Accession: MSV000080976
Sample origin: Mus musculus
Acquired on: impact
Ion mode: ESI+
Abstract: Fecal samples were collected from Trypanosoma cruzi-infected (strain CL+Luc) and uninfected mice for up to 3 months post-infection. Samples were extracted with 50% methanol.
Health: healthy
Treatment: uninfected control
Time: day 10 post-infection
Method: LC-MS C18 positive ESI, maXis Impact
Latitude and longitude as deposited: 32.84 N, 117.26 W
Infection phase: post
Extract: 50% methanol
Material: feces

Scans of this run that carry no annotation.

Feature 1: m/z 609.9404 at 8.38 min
87.0484 28
99.0854 29
108.0898 38
115.0799 37
117.0952 66
133.0909 34
157.1068 28
175.1383 100
233.1781 67
291.2246 29
313.1980 80
331.2106 71
371.2380 39
387.2420 29
389.2553 100
419.2589 30
429.2899 37
447.2923 96
448.3065 32
505.3371 76
563.3784 84
606.3987 42
606.7216 43
607.0550 41
607.3583 28
607.3901 41

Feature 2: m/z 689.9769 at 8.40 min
103.0454 36
108.0906 47
117.0960 98
133.0895 22
157.1062 52
161.0871 39
175.1370 100
177.1179 49
186.1199 35
215.1484 43
233.1788 59
313.2038 51
375.2056 49
389.2523 71
405.2514 22
433.2441 73
491.2857 60
492.2920 22
505.3394 29
563.3823 34
607.3668 26
630.0735 21
663.4550 39
663.9564 32
664.4659 24
665.4074 49
686.4631 56
686.9687 32

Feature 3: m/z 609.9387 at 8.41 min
115.0803 47
117.0964 93
157.1102 43
175.1366 80
177.1186 24
233.1747 35
255.1587 21
273.1725 22
331.2126 80
369.3547 51
389.2564 100
390.2577 21
429.2857 25
445.2780 31
447.2961 75
461.2763 26
462.2786 25
503.3286 26
505.3305 68
506.3174 26
519.3112 22
545.3688 33
563.3807 45
583.3350 45
606.3923 60
606.7194 23
607.0557 46
607.3905 21

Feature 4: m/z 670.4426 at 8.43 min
99.0858 2
115.0797 2
117.0601 3
117.0958 4
133.0889 1
157.1071 2
157.1294 2
175.1385 3
186.1089 1
186.1299 1
233.1792 2
291.2220 1
313.2034 3
331.1747 1
331.2114 2
371.2300 1
389.2151 2
389.2513 4
447.2556 3
447.2930 2
505.3070 3
506.3084 1
563.3477 2
621.3846 2
634.4259 1
641.4371 2
641.9388 3
670.4398 100

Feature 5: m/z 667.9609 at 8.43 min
87.0508 26
108.0917 23
115.0812 25
117.0582 41
117.0962 100
131.0741 16
157.1088 16
175.1019 16
175.1370 53
176.1431 16
233.1772 38
313.2054 20
389.2472 23
390.2253 16
429.2863 21
447.2608 38
505.3020 49
506.3428 35
563.3380 22
621.3844 19
641.4395 45
641.9374 43
664.4590 32
664.7714 67
664.9429 19
665.0999 88
665.4387 59
665.7712 32

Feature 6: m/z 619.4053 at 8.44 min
117.0959 4
175.1365 8
313.1937 3
389.2533 3
447.2971 5
461.2729 4
583.3958 31
583.8984 22
584.3969 6
616.0685 36
616.3990 49
616.4769 3
616.7372 22
617.0666 14
617.4003 4
619.4052 100

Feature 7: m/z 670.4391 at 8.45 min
87.0500 1
99.0860 2
115.0789 2
117.0592 2
117.0955 6
157.1076 2
175.1375 3
186.1282 1
233.1784 2
313.1994 2
331.1795 1
331.2159 1
371.2376 1
389.2168 3
389.2561 2
429.2867 1
447.2619 2
447.2913 2
448.2202 1
448.2607 1
505.2976 2
563.3428 2
621.3894 2
622.3832 2
641.4330 2
641.9335 3
642.4519 1
670.4399 100

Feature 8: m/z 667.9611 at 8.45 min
99.0847 15
115.0813 13
117.0591 15
117.0957 46
175.1356 45
176.1384 15
186.1270 18
233.1768 15
313.1977 14
331.1741 15
331.2092 14
389.2136 23
389.2545 22
429.2818 14
447.2526 23
447.2991 28
505.2999 41
563.3598 21
564.3430 13
621.3889 17
641.4363 28
641.9338 43
664.4297 15
664.7609 69
665.0969 100
665.4348 56
665.7763 35
666.1080 18

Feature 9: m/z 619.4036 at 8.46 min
87.0503 4
99.0862 5
117.0967 8
131.0744 7
389.2559 5
403.2272 5
447.2960 7
505.3315 6
561.7207 5
583.3957 13
583.8973 19
584.4049 12
616.0657 31
616.3483 5
616.4047 46
616.7316 18
617.0630 8
617.4262 8
619.4065 100

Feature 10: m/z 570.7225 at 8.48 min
117.0943 76
175.1376 51
177.1143 47
313.2025 62
331.2107 72
389.2526 98
393.2115 43
447.2946 94
460.8042 53
487.3366 41
498.3114 46
503.3184 41
505.3328 100
509.2945 56
563.3785 48
567.3513 69
567.7023 62
567.8684 58
568.3621 41

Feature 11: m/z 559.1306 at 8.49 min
117.0966 7
157.1245 5
175.1362 5
223.0647 15
224.0625 6
225.0509 15
226.0479 8
255.1638 6
281.0558 5
285.0143 7
287.0089 9
299.0653 7
301.0652 16
349.1859 6
355.0760 8
356.0768 7
357.0714 20
358.0782 6
389.2526 8
418.2524 5
447.2963 11
451.2526 5
505.3424 5
557.0309 5
557.3655 100
559.1305 48

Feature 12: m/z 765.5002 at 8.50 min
99.0850 2
103.0436 2
117.0948 5
157.1057 2
157.1253 2
163.1019 2
175.1354 5
186.1295 5
233.1787 3
291.2203 2
313.1993 2
331.2130 2
347.1701 1
389.2538 3
405.2091 2
447.2906 3
463.2558 2
505.3358 4
521.2883 2
563.3801 2
579.3349 3
637.3772 3
679.4659 1
695.4212 4
696.4149 2
753.4636 4
754.4648 2
765.5007 100

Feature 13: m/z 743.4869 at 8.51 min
87.0501 2
103.0438 2
108.0900 1
117.0958 6
147.0694 1
157.1070 3
157.1306 1
172.0940 1
175.1374 6
186.1268 4
215.1472 1
233.1775 3
313.2013 1
361.1885 2
389.2528 4
419.2234 3
447.2962 4
448.3011 2
477.2699 2
505.3310 3
535.3092 4
563.3763 1
593.3535 3
651.3938 4
652.3937 1
709.4329 3
710.4504 1
743.4865 100

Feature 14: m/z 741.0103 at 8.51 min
81.0390 14
99.0871 36
103.0445 28
108.0913 21
115.0804 15
117.0952 100
133.0900 16
147.0718 15
157.1095 30
175.1362 66
186.1306 28
205.1121 22
233.1779 47
291.2231 28
389.2514 37
390.2543 19
419.2299 37
429.2898 21
447.2936 32
477.2654 21
505.3361 12
535.3076 25
563.3777 14
593.3489 25
651.3917 29
709.4384 25
737.4891 43
737.8247 14

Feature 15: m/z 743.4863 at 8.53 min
87.0508 2
99.0857 2
103.0430 2
108.0901 1
117.0950 7
157.1066 2
157.1261 2
172.0929 1
175.1363 6
186.1270 3
233.1785 3
255.1586 1
303.1435 1
331.2128 2
361.1878 2
389.2545 3
419.2345 1
447.2926 4
477.2705 3
505.3303 2
535.3064 3
563.3882 2
593.3563 3
651.3943 3
709.4324 3
710.4357 2
714.9830 1
743.4872 100

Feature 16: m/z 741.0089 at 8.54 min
99.0860 46
103.0443 30
115.0798 25
117.0950 100
147.0703 28
157.1267 57
175.1376 87
186.1280 43
205.1098 26
215.1491 18
233.1767 51
244.1705 19
361.1832 30
389.2540 57
419.2258 33
447.2948 31
477.2672 31
505.3417 27
535.3085 27
593.3514 42
594.3481 21
621.4341 18
651.3959 52
679.4518 27
709.4348 35
714.9878 27
737.4797 32
738.0052 22

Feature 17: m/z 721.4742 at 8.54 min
87.0511 1
99.0853 2
103.0429 2
115.0823 2
117.0953 7
133.0920 1
157.1088 2
157.1272 2
161.0834 1
175.1356 4
186.1277 2
233.1774 4
313.1999 3
331.2114 2
375.1992 2
389.2508 3
433.2414 2
447.2917 2
491.2775 2
505.3297 2
549.3329 2
607.3685 2
621.4129 2
665.4069 3
666.4161 1
692.4641 1
718.4581 2
721.4733 100

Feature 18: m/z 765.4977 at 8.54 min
99.0860 2
103.0466 1
115.0788 2
117.0957 6
133.0927 1
157.1053 3
157.1252 4
165.0873 3
175.1355 6
176.1397 1
186.1288 2
191.0961 2
233.1786 4
313.1955 2
331.2135 2
389.2517 4
405.2069 3
447.2959 5
463.2508 2
505.3352 2
521.2947 3
579.3400 2
621.4186 1
637.3698 3
695.4189 5
696.4265 2
753.4632 3
765.4989 100

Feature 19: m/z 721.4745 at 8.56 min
99.0850 1
103.0440 2
115.0813 1
117.0958 5
157.1092 3
161.0872 1
175.1374 4
179.1032 2
186.1289 2
215.1462 1
233.1796 2
313.1978 2
331.2112 1
375.2000 2
389.2556 4
433.2414 3
447.2952 3
491.2835 3
492.2912 1
505.3396 3
549.3264 3
607.3698 3
608.3698 1
665.4044 4
666.4152 1
692.4746 2
718.8001 1
721.4732 100

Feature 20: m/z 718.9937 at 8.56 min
87.0507 22
103.0442 48
108.0917 20
115.0828 19
117.0962 100
157.1254 27
161.0833 21
175.1356 56
186.1287 24
219.1244 21
233.1779 33
255.1631 21
291.2221 18
313.2055 23
375.2005 34
389.2567 77
433.2466 51
447.2947 57
491.2845 20
492.2941 21
505.3377 20
549.3227 51
563.3826 19
607.3663 43
665.4097 33
666.4155 18
692.9647 28
715.4749 39

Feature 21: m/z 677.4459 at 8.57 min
117.0937 9
131.0735 9
147.1080 4
157.1275 5
175.1373 6
177.1174 3
233.1797 5
313.2051 5
331.2053 4
389.2583 3
403.2284 5
447.2957 8
461.2724 4
487.3179 4
620.0773 9
620.4118 6
620.7462 4
621.4284 4
641.4321 31
641.9411 20
642.4432 15
642.9490 4
674.0963 10
674.4240 16
674.7624 5
675.1051 6
675.4565 6
677.4465 100

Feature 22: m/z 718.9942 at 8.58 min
99.0863 47
103.0448 42
108.0918 42
115.0796 40
117.0953 97
118.0989 25
137.1103 21
157.1279 46
161.0851 40
175.1368 100
179.1034 22
215.1491 29
233.1781 69
313.1996 28
331.2112 28
371.2444 25
375.2037 46
389.2509 52
433.2459 57
447.2982 49
491.2836 58
549.3245 44
563.3766 21
607.3679 38
665.4151 42
666.4193 28
715.4763 47
715.9935 38

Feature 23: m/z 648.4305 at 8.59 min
108.0900 4
117.0961 10
157.1293 5
175.1371 6
233.1783 5
313.2024 6
331.2099 4
371.2420 6
389.2555 9
403.2360 4
447.2953 13
461.2716 4
505.3259 4
506.3357 3
586.8757 3
590.7278 9
591.0612 10
607.4077 3
612.4178 28
612.9174 21
613.4254 11
613.9197 4
627.3541 4
645.4166 12
645.4715 8
648.4277 100

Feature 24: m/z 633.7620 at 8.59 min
87.0501 21
89.0682 21
99.0856 21
108.0923 23
115.0794 20
117.0961 100
133.0918 26
157.1276 19
175.1380 81
233.1799 35
255.1594 19
313.2024 25
331.2093 50
371.2368 25
389.2552 98
390.2519 18
447.2943 81
448.2961 22
477.2909 24
503.3213 18
505.3380 74
506.3371 19
563.3748 55
564.3810 21
583.3236 24
621.4232 51
622.4266 25
631.4078 21

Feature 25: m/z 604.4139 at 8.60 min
89.0671 28
117.0957 100
133.0913 56
175.1366 36
177.1174 23
221.1443 20
331.2126 34
387.2376 23
389.2489 57
391.2251 25
404.2322 25
447.2966 75
461.2823 22
462.2771 30
491.2997 23
495.2786 33
505.3327 50
520.3259 34
537.3274 22
549.3625 21
553.3227 33
563.3768 49
601.0513 21
601.3907 36
601.7210 38
602.3641 27

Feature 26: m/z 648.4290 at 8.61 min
117.0975 15
133.0899 3
157.1285 3
166.0948 3
175.1351 6
177.1149 3
331.2061 5
389.2522 7
447.2883 9
461.2696 3
505.3347 8
506.3440 4
563.3815 5
577.3524 3
590.7266 4
612.4123 26
612.9183 26
613.4286 8
613.9210 5
644.4073 3
644.7469 5
645.0825 11
645.4130 13
645.4694 5
646.0805 5
646.4026 4
646.4733 6
648.4282 100

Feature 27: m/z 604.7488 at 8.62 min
89.0651 54
115.0804 27
117.0952 79
133.0903 42
175.1350 52
177.1156 26
233.1755 32
313.2018 48
331.2096 28
389.2525 100
390.2589 24
404.2443 31
433.2650 44
437.2426 40
447.2984 51
491.3137 21
491.8083 28
495.2741 27
505.3387 54
520.3251 40
520.8325 23
521.3292 22
549.3497 26
553.3203 32
563.3735 41
601.4058 28
601.7189 30

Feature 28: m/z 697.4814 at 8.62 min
99.0866 43
108.0904 17
115.0813 21
117.0596 26
117.0952 100
133.0901 20
144.0838 19
157.1240 36
166.0943 21
175.1023 19
175.1368 91
177.1146 16
233.1786 37
313.2030 22
331.2118 22
389.2179 40
389.2534 24
447.2567 50
447.2932 37
505.2994 45
509.2974 17
563.3430 46
621.3781 30
639.4260 25
670.4612 41
670.9576 32
679.4228 20
695.4460 20

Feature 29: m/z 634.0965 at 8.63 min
99.0879 21
115.0811 19
117.0958 100
131.0769 19
157.1234 21
175.1361 65
177.1172 23
255.1593 23
313.2039 21
331.2140 26
371.2440 22
389.2544 68
390.2530 23
447.2953 67
448.2888 17
487.3337 31
505.3359 65
506.3146 20
535.3304 30
563.3832 42
564.3801 23
576.0493 31
583.3472 19
621.4115 26
630.7449 34
631.0561 22
631.4092 33
632.3948 20

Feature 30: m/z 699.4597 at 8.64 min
99.0851 2
117.0590 2
117.0951 6
118.1009 1
133.0903 2
157.1238 3
175.1366 3
186.1258 1
215.1466 1
233.1783 1
313.2005 2
331.2021 1
371.2106 1
389.2179 2
389.2517 3
447.2629 2
447.2957 3
505.3043 2
506.3396 1
563.3415 3
621.3921 3
639.4271 2
670.4575 2
670.9616 2
679.4249 3
680.4360 1
697.0809 1
699.4597 100

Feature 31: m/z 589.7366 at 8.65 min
87.0501 43
89.0657 29
117.0961 44
133.0929 48
175.1378 100
313.2002 46
314.2018 22
331.2121 52
389.2500 81
393.2155 69
411.2483 30
411.7473 26
440.2634 24
447.2927 60
448.3005 29
469.8017 23
487.3288 23
505.3344 44
506.3554 24
509.2817 23
556.3430 25
556.8571 25
563.3807 36
567.3260 41
586.7114 44
587.0402 22
587.3690 26
587.5534 93

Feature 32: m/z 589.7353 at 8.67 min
81.0361 30
99.0851 32
108.0890 31
115.0818 43
117.0959 100
133.0888 30
157.1253 41
175.1369 62
177.1102 33
188.1079 35
233.1766 41
255.1582 37
313.1982 56
331.2084 53
382.2263 37
389.2563 82
393.2116 75
447.2921 92
451.2562 33
469.2911 49
498.3113 37
505.3377 64
509.2915 51
527.3359 31
563.3845 65
564.3897 52
567.3431 38
587.5457 97

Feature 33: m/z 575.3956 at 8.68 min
87.0506 24
89.0655 15
115.0795 19
117.0966 50
133.0921 31
157.1058 23
157.1246 18
175.1345 50
255.1569 16
313.1983 22
331.2102 22
349.1869 35
389.2503 100
429.2847 16
447.2944 56
448.2915 18
465.2661 17
487.3208 16
505.3386 40
505.8126 18
506.3353 17
523.3122 23
534.3440 15
563.3725 22
572.0392 22
573.4095 22

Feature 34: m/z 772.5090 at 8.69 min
81.0373 2
99.0856 4
103.0439 3
115.0800 2
117.0958 7
147.0689 2
157.1073 3
157.1253 3
175.1369 4
186.1273 4
215.1497 1
233.1817 2
255.1637 1
291.2218 1
331.2117 2
361.1860 2
389.2533 4
419.2303 2
447.2935 3
477.2692 4
505.3321 2
535.3138 4
563.3761 1
593.3560 3
651.3908 2
709.4335 2
767.4778 3
772.5090 100

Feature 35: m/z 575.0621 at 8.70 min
81.0368 21
87.0481 28
115.0807 26
117.0959 63
133.0894 40
144.0835 38
166.0947 24
175.1387 44
195.1131 23
313.2053 34
331.2090 54
349.1843 32
371.2390 26
389.2522 100
407.2293 46
438.0995 22
445.2785 30
447.2937 87
465.2643 58
475.2903 22
505.3377 77
523.3128 39
534.3588 30
563.3718 54
573.4014 32

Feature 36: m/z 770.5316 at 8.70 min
99.0854 29
103.0440 31
115.0811 30
117.0954 100
133.0903 13
147.0694 14
157.1133 29
157.1259 38
172.0998 15
175.1378 79
186.1288 39
205.1108 24
233.1771 48
361.1851 25
389.2543 48
419.2272 27
447.2945 41
477.2679 24
505.3391 41
535.3089 33
563.3793 14
593.3568 20
621.4142 19
651.3984 17
652.4028 18
709.4363 36
767.4791 47
768.4828 21

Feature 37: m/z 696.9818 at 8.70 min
81.0380 12
87.0504 14
89.0644 8
99.0857 13
115.0814 19
117.0582 13
117.0942 26
131.0765 8
157.1245 12
175.1369 32
233.1819 8
313.2023 12
389.2176 15
389.2496 10
447.2604 11
447.2980 14
505.3060 15
563.3508 13
621.3906 10
639.4282 9
639.7682 14
670.4590 10
679.4475 12
692.9708 13
693.4745 100
693.7856 16
693.9767 36
694.4742 11

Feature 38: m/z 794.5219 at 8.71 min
87.0493 3
99.0862 3
103.0429 2
117.0966 6
133.0902 2
157.1064 2
157.1273 2
175.1364 6
176.1395 1
186.1297 3
215.1498 1
233.1763 3
331.2160 3
347.1763 2
389.2532 4
405.2141 4
447.2898 4
463.2512 3
505.3415 3
521.2946 2
563.3801 2
579.3441 2
637.3738 3
695.4202 5
753.4615 3
791.5010 3
792.5142 2
794.5234 100

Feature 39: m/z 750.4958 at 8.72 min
81.0359 1
87.0496 2
99.0851 3
103.0446 3
117.0953 7
157.1087 3
175.1367 4
186.1278 2
215.1511 2
233.1758 2
313.2050 2
375.2029 2
389.2508 4
433.2452 3
447.2904 3
491.2914 2
505.3333 2
549.3271 2
563.3759 2
607.3677 3
665.4140 3
666.4084 1
723.4471 3
747.4868 7
747.8224 8
748.1569 4
748.4907 4
750.4966 100

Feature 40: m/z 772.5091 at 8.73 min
81.0365 2
87.0496 1
99.0858 2
103.0441 3
117.0957 7
147.0676 1
157.1085 2
157.1274 2
175.1373 5
186.1281 3
233.1799 2
313.2043 2
361.1837 1
389.2548 3
419.2272 3
420.2344 1
447.2951 4
448.3017 1
477.2675 3
505.3306 3
506.3371 1
535.3109 3
563.3821 2
593.3521 3
651.3887 3
709.4328 2
767.4821 3
772.5097 100

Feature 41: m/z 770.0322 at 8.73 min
87.0501 28
99.0851 26
103.0434 30
108.0909 28
115.0798 31
117.0957 100
157.1254 33
175.1372 94
186.1274 37
215.1612 19
233.1777 41
291.2226 22
313.2018 23
331.2130 21
389.2518 33
419.2267 41
447.2931 41
477.2703 32
505.3386 22
535.3044 27
593.3508 29
651.4025 26
652.4026 19
709.4391 33
766.5203 49
767.0115 22
767.4742 37
768.4794 20

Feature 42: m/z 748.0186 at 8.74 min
87.0496 17
99.0856 27
103.0445 30
115.0802 30
117.0957 100
157.1082 19
157.1260 32
175.1381 54
186.1290 31
215.1513 24
233.1788 33
331.2149 19
375.2011 23
389.2542 30
433.2470 33
447.2947 57
491.2831 26
492.2847 15
505.3345 24
549.3214 21
607.3705 22
665.4112 28
666.4120 16
721.4918 15
723.4534 37
724.4568 16
744.5056 31
745.0011 23

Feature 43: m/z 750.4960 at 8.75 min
99.0864 1
103.0441 2
115.0803 1
117.0946 4
157.1086 2
175.1355 5
186.1285 1
215.1476 1
233.1764 2
255.1584 1
331.2095 2
375.1983 1
389.2530 3
433.2410 2
447.2953 3
491.2791 2
505.3340 3
549.3300 2
563.3784 2
607.3646 3
665.4103 3
721.4973 1
723.4507 2
747.4853 5
747.8175 6
748.1499 4
748.4835 3
750.4960 100

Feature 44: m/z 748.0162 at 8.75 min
87.0510 32
103.0430 75
115.0798 71
117.0950 100
157.1098 28
157.1268 46
161.0865 29
175.1368 89
186.1275 33
215.1466 29
233.1779 75
313.2011 28
371.2399 26
375.2011 37
389.2548 68
390.2534 29
433.2379 55
447.2947 35
491.2782 53
505.3339 68
549.3230 36
563.3763 47
607.3672 36
608.3751 28
665.4049 39
723.4496 53
744.5085 33
745.0151 26

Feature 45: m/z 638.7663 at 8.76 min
99.0863 26
115.0810 36
117.0965 80
133.0897 100
157.1086 30
157.1265 50
166.0929 23
175.1355 40
177.1124 33
210.1212 29
233.1775 36
322.8713 20
331.2089 28
371.2393 27
389.2253 36
389.2507 70
447.2941 76
448.2953 29
503.3117 21
505.3367 66
537.3280 20
539.3100 26
549.3674 21
563.3712 26
571.8605 25
621.4145 36
635.4059 22
635.7446 20

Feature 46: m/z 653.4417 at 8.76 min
99.0856 40
115.0781 21
117.0951 100
133.0896 26
157.1257 54
175.1353 64
177.1152 21
233.1787 20
331.2101 33
389.2519 48
433.2791 20
447.2971 48
448.2693 35
477.2913 30
505.3344 51
506.3200 27
563.3730 34
564.3785 19
583.3328 29
595.7361 20
622.8917 18
641.3757 33
649.7452 19
650.0811 21
650.4081 28
650.7363 20
651.4405 41
651.9363 25

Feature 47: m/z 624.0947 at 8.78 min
87.0494 36
89.0650 28
99.0855 52
117.0961 100
133.0896 30
144.0823 26
157.1287 24
175.1391 52
177.1171 28
233.1771 21
313.2034 33
331.2108 29
389.2483 41
433.2822 22
437.2383 22
447.2914 52
491.2997 22
491.8069 20
495.2837 24
505.3315 40
563.3823 31
607.3990 28
611.3553 26
620.7353 31
621.0718 43
621.4173 53
622.0304 88

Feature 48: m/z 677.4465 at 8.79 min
99.0862 5
115.0809 9
117.0960 7
131.0746 5
133.0902 6
175.1381 9
177.1195 3
233.1757 4
313.1987 4
331.2101 4
389.2527 6
403.2350 5
447.2872 7
505.3367 4
506.3391 3
619.4180 4
641.4369 26
641.9409 15
642.4370 8
642.9449 3
654.7576 3
655.0887 6
655.4219 4
674.1091 5
674.4487 6
674.7741 4
675.1041 4
677.4478 100

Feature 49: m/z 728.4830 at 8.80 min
81.0372 2
87.0497 1
99.0847 2
117.0599 2
117.0965 6
133.0900 2
157.1110 2
157.1244 2
175.1369 6
186.1276 1
233.1767 3
313.2015 2
331.1747 1
331.2159 1
371.2420 1
389.2198 2
389.2521 3
447.2923 4
505.3024 3
563.3397 3
621.3914 2
673.7853 1
679.4290 2
699.4813 1
699.9864 1
703.4570 2
703.7911 1
728.4823 100

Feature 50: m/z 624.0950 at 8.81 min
99.0849 40
115.0803 26
117.0950 64
133.0923 27
157.1279 23
175.1377 35
177.1169 39
313.1989 45
331.2110 35
389.2530 78
433.2619 31
437.2387 45
447.2965 62
448.3047 30
462.2791 21
491.3148 39
505.3362 64
506.3417 23
549.3490 22
553.3223 27
563.3780 39
578.3674 24
578.8697 21
611.3664 49
620.7271 20
621.0747 23
621.4157 45
622.0320 100

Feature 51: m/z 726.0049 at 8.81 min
87.0509 24
99.0870 18
108.0913 23
115.0803 19
117.0585 21
117.0952 85
157.1095 26
157.1245 32
175.1370 100
186.1283 31
215.1523 20
233.1751 25
255.1577 17
313.2025 22
331.2126 18
389.2518 63
447.2587 48
447.2914 42
505.3075 36
563.3389 27
563.3735 25
564.3475 18
621.3857 27
679.4312 29
699.4797 32
703.7951 22
722.4747 17
723.4631 18
